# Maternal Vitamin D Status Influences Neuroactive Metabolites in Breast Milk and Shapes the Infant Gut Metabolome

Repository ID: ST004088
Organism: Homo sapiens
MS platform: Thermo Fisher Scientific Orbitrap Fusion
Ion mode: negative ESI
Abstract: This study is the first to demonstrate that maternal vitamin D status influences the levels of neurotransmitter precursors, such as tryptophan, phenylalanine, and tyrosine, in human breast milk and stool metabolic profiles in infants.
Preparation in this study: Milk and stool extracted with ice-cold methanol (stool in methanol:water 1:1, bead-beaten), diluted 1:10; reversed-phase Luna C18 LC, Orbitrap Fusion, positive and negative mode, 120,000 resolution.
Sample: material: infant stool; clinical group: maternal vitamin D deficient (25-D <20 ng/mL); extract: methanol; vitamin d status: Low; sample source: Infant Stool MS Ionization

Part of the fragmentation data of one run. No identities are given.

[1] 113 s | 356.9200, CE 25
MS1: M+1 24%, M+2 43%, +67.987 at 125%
158.9784,8
202.0500,8
202.0788,100
202.1013,10
202.1140,3
202.8880,4
272.9594,4

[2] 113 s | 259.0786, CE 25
146.9610,7
157.9945,4
174.9561,7
202.0503,8
202.0788,100
202.1010,9
202.1076,3
202.1135,3
231.0837,7
259.0789,9

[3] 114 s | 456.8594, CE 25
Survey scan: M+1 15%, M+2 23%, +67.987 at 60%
158.9784,4
174.9560,10
202.0788,100
202.1009,9
202.1078,5
288.9368,13

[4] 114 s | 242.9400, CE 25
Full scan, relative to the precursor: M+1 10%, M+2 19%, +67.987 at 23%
132.9809,4
160.9761,4
202.0788,100
202.1011,11
202.1074,3

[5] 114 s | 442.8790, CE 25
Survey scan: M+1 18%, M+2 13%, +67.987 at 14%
158.9785,9
160.9760,3
202.0502,7
202.0788,100
202.1011,11
202.1074,4
273.9607,3
274.9578,5
275.0566,4

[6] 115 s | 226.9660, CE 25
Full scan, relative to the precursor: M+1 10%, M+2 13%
102.9884,5
130.9834,20
158.9785,17
202.0788,100
202.1013,10

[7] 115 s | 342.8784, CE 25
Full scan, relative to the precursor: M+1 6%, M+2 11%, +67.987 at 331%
146.9612,4
174.9560,15
202.0788,100
202.1011,10
202.1078,4
202.1134,3
259.0787,6

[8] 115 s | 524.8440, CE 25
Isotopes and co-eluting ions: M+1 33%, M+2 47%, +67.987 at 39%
158.9784,8
202.0438,6
202.0502,7
202.0788,100
202.1012,11
202.1077,4
272.9594,12
288.9373,4

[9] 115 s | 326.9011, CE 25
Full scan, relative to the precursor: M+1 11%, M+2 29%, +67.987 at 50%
130.9835,18
158.9786,50
159.9798,5
174.9560,5
202.0446,4
202.0498,8
202.0788,100
202.1012,11
202.8879,4

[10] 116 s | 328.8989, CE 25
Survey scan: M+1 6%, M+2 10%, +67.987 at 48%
130.9834,3
158.9785,8
159.9796,4
160.9760,5
202.0444,4
202.0788,100
202.1012,10
202.1073,4

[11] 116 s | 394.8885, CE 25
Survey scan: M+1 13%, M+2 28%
158.9784,15
202.0445,4
202.0499,8
202.0788,100
202.1010,10
202.1073,4
226.9662,5

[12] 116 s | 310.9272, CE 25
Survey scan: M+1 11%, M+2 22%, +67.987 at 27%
130.9834,4
158.9784,12
202.0445,3
202.0499,7
202.0788,100
202.1012,11
202.1074,5

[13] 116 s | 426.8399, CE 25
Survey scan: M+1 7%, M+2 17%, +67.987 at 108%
174.9561,13
202.0788,100
202.1013,9
202.1077,6
259.0789,7

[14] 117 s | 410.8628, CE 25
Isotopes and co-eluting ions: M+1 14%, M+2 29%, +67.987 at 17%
130.9836,4
158.9785,39
159.9796,5
174.9561,7
202.0788,100
202.1012,10
202.1074,5
242.9405,7

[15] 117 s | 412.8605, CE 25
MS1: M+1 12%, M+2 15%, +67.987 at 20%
158.9785,11
159.9795,5
160.9760,5
202.0788,100
202.1012,10
202.1074,5
202.8890,3

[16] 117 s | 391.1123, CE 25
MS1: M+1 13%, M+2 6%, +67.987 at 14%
145.0981,16
202.0425,3
202.0503,7
202.0788,100
202.1011,11
202.1079,4
217.1194,8
237.0647,4
255.0756,15
307.1513,15

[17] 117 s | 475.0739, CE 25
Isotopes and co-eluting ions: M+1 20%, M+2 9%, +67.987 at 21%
145.0980,4
202.0788,100
202.1011,10
202.1077,5
217.1196,4
255.0756,11
307.1513,8
339.0371,3

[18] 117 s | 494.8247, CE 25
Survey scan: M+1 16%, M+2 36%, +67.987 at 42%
158.9784,17
174.9561,4
202.0498,7
202.0788,100
202.1012,9
202.1073,4
202.8877,3
242.9409,7

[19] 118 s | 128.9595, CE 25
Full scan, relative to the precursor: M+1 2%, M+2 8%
71.2190,81
78.6999,79
97.6205,82
123.0393,82
126.8525,100

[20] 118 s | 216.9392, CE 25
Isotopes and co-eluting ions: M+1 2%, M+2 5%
88.9876,12
126.9436,8
145.0982,4
202.0382,3
202.0788,100
202.1014,10
202.8868,4

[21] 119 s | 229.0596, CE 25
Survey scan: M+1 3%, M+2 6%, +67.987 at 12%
145.0981,15
202.0381,4
202.0788,100
202.1012,8
202.8873,4

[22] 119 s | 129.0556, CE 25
69.6704,30
74.2454,25
79.8675,33
84.5670,29
95.4851,26
129.0555,100

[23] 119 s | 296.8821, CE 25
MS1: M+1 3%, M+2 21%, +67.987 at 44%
128.9593,14
202.0434,5
202.0788,100
202.1012,9
202.1074,5

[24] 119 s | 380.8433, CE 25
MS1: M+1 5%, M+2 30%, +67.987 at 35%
128.9593,28
202.0433,4
202.0504,6
202.0788,100
202.1011,10
202.1074,4

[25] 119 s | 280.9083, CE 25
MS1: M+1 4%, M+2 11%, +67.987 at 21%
112.9853,8
202.0788,100
202.1013,8
202.1074,5

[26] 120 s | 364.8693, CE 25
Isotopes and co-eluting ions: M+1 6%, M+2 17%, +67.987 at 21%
112.9853,18
202.0432,4
202.0502,8
202.0788,100
202.1010,10
202.1079,5
202.8870,4

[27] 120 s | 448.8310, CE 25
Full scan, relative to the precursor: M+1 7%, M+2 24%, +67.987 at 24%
112.9853,18
128.9593,4
202.0499,9
202.0788,100
202.1010,10
202.8871,4

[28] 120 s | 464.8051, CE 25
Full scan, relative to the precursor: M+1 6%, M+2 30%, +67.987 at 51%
128.9593,27
202.0440,5
202.0500,6
202.0788,100
202.1012,9
202.1076,5
213.0858,3
296.8828,4

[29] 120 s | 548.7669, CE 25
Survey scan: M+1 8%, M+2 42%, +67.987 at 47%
128.9594,18
202.0499,7
202.0788,100
202.1010,10
202.1073,4
296.8823,4

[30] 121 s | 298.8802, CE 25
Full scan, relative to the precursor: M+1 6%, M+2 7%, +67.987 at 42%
202.0499,7
202.0788,100
202.1012,10

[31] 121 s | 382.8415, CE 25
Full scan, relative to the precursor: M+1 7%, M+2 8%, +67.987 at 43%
128.9594,4
202.0500,8
202.0788,100
202.1010,10
202.8862,4

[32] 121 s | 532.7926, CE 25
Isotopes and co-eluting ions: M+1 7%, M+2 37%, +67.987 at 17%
112.9853,15
128.9593,4
202.0437,5
202.0788,100
202.1011,11
202.1077,4
280.9083,3

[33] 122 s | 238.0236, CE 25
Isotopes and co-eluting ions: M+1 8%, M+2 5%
154.0621,12
202.0500,9
202.0788,100
202.1010,11

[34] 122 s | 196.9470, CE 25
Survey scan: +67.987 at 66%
51.2916,21
52.3677,23
60.3174,22
87.3337,23
90.8705,20
108.2508,29
121.5727,23
124.6845,20
128.1032,24
130.4963,21
166.7805,25
173.5522,100

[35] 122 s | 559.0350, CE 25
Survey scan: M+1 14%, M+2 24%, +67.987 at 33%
202.0445,5
202.0498,7
202.0788,100
202.1011,10
202.1073,4
255.0755,6
307.1509,4

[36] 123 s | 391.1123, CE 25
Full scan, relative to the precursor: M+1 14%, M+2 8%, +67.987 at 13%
145.0981,13
202.0788,100
202.1012,11
202.1073,5
217.1195,6
255.0756,11
307.1513,10

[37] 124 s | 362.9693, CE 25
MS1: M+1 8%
112.9853,8
168.9893,7
202.0501,8
202.0788,100
202.1013,11
202.1073,4
202.1135,3
318.9799,9

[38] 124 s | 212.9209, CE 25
145.0980,3
168.9893,14
202.0503,9
202.0788,100
202.1009,9
202.1143,4

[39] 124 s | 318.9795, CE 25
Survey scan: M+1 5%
118.9924,15
168.9893,32
202.0788,100
202.1008,10
202.1076,5
318.9798,24

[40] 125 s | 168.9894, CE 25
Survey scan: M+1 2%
51.6467,5
66.4097,5
69.4402,4
69.4697,5
81.6655,5
81.7034,4
102.6750,4
110.8992,4
150.1846,4
168.9893,100

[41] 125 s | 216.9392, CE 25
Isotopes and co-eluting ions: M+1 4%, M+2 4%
88.9877,14
126.9437,6
202.0498,9
202.0788,100
202.1012,10
202.1138,3

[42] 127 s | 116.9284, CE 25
73.0291,15
99.0085,1
99.9255,46
116.9282,100

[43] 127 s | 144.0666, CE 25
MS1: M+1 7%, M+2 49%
100.0764,23
114.8705,22
144.0664,100

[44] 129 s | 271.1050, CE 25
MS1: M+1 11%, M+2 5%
202.0504,7
202.0788,100
202.1010,10
202.1078,5

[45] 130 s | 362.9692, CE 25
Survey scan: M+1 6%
118.9923,4
168.9893,13
202.0433,5
202.0788,100
202.1012,11
202.1077,5
318.9799,9

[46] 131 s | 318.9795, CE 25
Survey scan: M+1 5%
118.9924,11
168.9893,29
202.0436,6
202.0788,100
202.1012,10
202.1075,5
202.8890,4
318.9798,23

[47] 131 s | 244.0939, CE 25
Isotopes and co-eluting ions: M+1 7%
154.0621,17
202.0501,8
202.0788,100
202.1012,10
202.1075,3
202.1140,4
202.8876,5

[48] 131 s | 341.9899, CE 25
198.9920,5
202.0500,8
202.0788,100
202.1012,11
202.1137,3
258.0292,12

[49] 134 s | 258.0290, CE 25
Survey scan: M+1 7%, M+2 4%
96.9597,4
98.9556,4
140.9662,4
199.9950,5
200.9876,10
200.9968,4
202.0443,4
202.0502,8
202.0788,100
202.1010,11
202.1074,3

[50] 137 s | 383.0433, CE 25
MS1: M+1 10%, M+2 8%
198.9922,3
202.0441,6
202.0500,7
202.0788,100
202.1011,10
202.1074,5
258.0292,16

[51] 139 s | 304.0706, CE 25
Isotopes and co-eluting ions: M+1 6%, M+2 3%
124.0071,85
202.0442,4
202.0504,6
202.0788,100
202.1011,9
202.1074,5

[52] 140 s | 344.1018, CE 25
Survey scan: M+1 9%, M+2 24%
124.0072,76
164.0386,30
202.0788,100
202.1010,12
202.1074,5
202.8882,3

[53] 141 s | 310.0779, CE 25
88.0400,29
88.9877,21
89.0240,3
130.0620,22
202.0788,100
202.1012,8
202.1079,5

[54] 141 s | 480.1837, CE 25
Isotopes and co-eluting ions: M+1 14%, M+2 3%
113.0353,8
196.0728,6
202.0431,3
202.0788,100
202.1012,10
202.1077,4
214.0834,4
258.0291,11
462.1735,3
480.1847,6

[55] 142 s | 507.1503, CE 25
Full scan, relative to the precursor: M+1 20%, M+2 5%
124.0071,39
202.0788,100
202.1012,10
202.1073,4
286.0606,4

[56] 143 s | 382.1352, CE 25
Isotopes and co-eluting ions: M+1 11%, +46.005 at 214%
101.0241,3
202.0501,8
202.0788,100
202.1010,9
202.1075,3
202.1136,3
202.8880,5
258.0289,6

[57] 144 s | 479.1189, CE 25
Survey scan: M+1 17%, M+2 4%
196.0730,4
198.9917,4
202.0788,100
202.0960,13
202.1009,10
202.1080,5
202.1134,4
258.0291,31

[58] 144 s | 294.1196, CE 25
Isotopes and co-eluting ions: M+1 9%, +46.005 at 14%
114.0557,7
202.0433,5
202.0788,100
202.1009,9
202.1078,5

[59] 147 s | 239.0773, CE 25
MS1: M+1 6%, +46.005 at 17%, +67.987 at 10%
202.0382,4
202.0788,100
202.1012,9

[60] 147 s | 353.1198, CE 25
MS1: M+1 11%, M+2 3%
132.0300,13
202.0503,8
202.0788,100
202.1011,10
202.1075,4

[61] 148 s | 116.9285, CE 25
71.0499,2
73.0291,14
99.9255,48
116.9282,100

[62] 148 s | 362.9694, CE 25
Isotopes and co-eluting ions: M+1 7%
168.9893,10
202.0436,7
202.0788,100
202.1012,9
202.1074,5
202.8876,4
318.9800,8

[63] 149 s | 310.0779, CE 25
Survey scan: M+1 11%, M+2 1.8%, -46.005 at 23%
60.9927,4
88.0401,5
88.9877,60
89.0240,4
130.0620,3
202.0443,4
202.0502,8
202.0788,100
202.1011,10
202.1075,4
202.8876,5
